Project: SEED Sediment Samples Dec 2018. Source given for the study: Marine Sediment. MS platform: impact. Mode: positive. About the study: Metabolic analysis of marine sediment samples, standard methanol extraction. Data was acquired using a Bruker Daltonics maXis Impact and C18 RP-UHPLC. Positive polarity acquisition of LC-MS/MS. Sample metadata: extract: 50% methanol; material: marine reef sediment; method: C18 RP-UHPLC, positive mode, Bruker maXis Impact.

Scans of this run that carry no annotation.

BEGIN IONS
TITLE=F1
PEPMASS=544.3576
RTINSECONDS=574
544.3577 100
257.2659 7
541.5346 6
311.2952 5
227.1985 4
312.2992 4
210.1870 3
284.8137 3
256.2587 3
356.1064 3
END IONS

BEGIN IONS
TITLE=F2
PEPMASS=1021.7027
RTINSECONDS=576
1021.7009 100
284.8141 2
END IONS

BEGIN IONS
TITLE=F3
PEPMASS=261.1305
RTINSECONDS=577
261.1284 100
259.1122 10
161.0962 5
END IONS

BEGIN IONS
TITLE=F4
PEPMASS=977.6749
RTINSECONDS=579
977.6758 100
284.8123 2
227.2007 2
140.0684 2
228.2021 1
END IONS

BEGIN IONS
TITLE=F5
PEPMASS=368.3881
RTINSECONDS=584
368.3896 100
200.2004 16
88.0752 6
201.2023 4
END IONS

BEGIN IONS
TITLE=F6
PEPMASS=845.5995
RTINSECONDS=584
845.5967 100
227.1997 1
228.2042 1
END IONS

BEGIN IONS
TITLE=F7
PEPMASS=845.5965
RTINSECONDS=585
845.5967 100
227.1998 1
228.2041 1
END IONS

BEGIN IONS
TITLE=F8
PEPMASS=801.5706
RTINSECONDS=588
801.5712 100
227.2002 1
228.2025 1
END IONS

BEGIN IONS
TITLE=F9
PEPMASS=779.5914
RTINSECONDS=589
227.1999 100
228.2012 15
284.8158 10
342.7716 7
END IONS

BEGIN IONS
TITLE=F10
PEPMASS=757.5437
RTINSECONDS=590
757.5435 100
END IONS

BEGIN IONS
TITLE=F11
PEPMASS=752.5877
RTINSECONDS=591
227.1995 100
228.2040 17
709.3779 8
711.3837 8
752.5878 5
END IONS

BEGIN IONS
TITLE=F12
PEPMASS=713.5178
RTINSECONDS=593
713.5182 100
END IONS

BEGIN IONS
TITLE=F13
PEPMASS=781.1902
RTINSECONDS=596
781.1875 100
357.0645 7
355.0696 6
356.0746 6
358.0699 4
284.8149 4
342.7657 4
373.0945 4
223.0613 3
282.0602 3
371.0979 3
281.0556 3
361.0270 3
446.7158 3
END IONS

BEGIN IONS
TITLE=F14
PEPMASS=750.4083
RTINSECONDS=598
709.3805 100
711.3813 57
710.3829 35
712.3829 21
END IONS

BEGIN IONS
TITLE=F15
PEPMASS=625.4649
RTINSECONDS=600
622.0286 100
625.4655 26
623.0309 26
540.0057 12
477.9893 5
END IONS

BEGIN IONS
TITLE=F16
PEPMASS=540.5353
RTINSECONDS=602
540.5370 100
256.2635 65
311.2955 52
284.2935 32
282.2782 31
283.2617 22
284.2661 13
184.8894 12
285.2946 10
312.3011 9
257.2684 9
371.1616 9
537.3396 8
80.9489 6
274.2780 5
281.2972 5
299.3108 4
302.3122 4
END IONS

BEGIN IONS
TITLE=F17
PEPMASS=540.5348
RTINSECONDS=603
540.5366 100
311.2956 66
256.2639 59
284.2939 41
282.2785 35
283.2603 35
312.2982 16
257.2672 15
184.8888 14
274.2761 11
538.3428 9
285.2983 8
88.0769 7
300.3102 7
537.3350 6
190.9021 6
371.1676 6
107.9648 6
END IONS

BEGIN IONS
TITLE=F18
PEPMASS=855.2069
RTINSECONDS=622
855.2056 100
355.0681 29
356.0732 19
357.0669 16
371.0992 10
341.0182 9
223.0603 8
359.0302 8
373.1013 8
224.0645 7
431.0855 7
372.1015 7
361.0276 7
190.9000 5
147.0635 5
266.9990 4
268.0007 4
281.0503 4
END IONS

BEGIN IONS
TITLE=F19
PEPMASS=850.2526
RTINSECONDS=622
355.0701 100
356.0673 41
299.0622 35
429.0866 33
223.0650 32
371.1008 30
357.0669 26
341.0172 24
359.0284 20
281.0480 20
445.1206 19
285.0102 14
430.0886 12
266.9961 10
373.0953 10
358.0706 9
372.0989 8
191.9020 8
END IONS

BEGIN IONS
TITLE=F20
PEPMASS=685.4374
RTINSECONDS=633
685.4377 100
80.9486 7
190.8980 3
256.8200 3
181.8738 3
END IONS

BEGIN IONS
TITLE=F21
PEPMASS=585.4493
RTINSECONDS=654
585.4476 100
529.3848 10
80.9462 10
158.9617 9
226.9521 5
90.9772 3
191.0317 3
175.0722 3
558.0203 3
299.1303 3
END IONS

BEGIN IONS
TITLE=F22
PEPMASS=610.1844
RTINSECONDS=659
355.0701 100
221.0845 29
299.0609 28
239.0939 26
356.0690 26
285.0069 24
281.0500 23
266.9987 23
357.0697 16
216.9199 15
147.0641 14
90.9749 12
415.0400 11
267.9971 11
73.0454 11
418.9992 10
401.9851 10
149.0440 9
END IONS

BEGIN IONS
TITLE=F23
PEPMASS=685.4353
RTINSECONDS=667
685.4352 100
END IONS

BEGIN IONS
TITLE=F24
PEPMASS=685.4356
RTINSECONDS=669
685.4356 100
END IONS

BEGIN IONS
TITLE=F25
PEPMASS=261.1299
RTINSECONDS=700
261.1308 100
259.1145 5
164.1077 4
145.0611 3
END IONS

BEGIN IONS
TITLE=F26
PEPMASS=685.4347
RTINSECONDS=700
685.4357 100
158.9636 3
216.9212 2
226.9484 1
206.8948 1
218.9169 1
162.9944 1
156.9906 1
619.5212 1
END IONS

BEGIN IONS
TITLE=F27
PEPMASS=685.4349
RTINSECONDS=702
685.4351 100
226.9503 4
158.9631 3
216.9182 2
284.9049 1
218.9195 1
END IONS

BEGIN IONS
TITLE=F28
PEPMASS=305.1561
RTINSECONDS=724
305.1549 100
167.9932 25
80.9483 11
303.1396 10
303.3091 5
END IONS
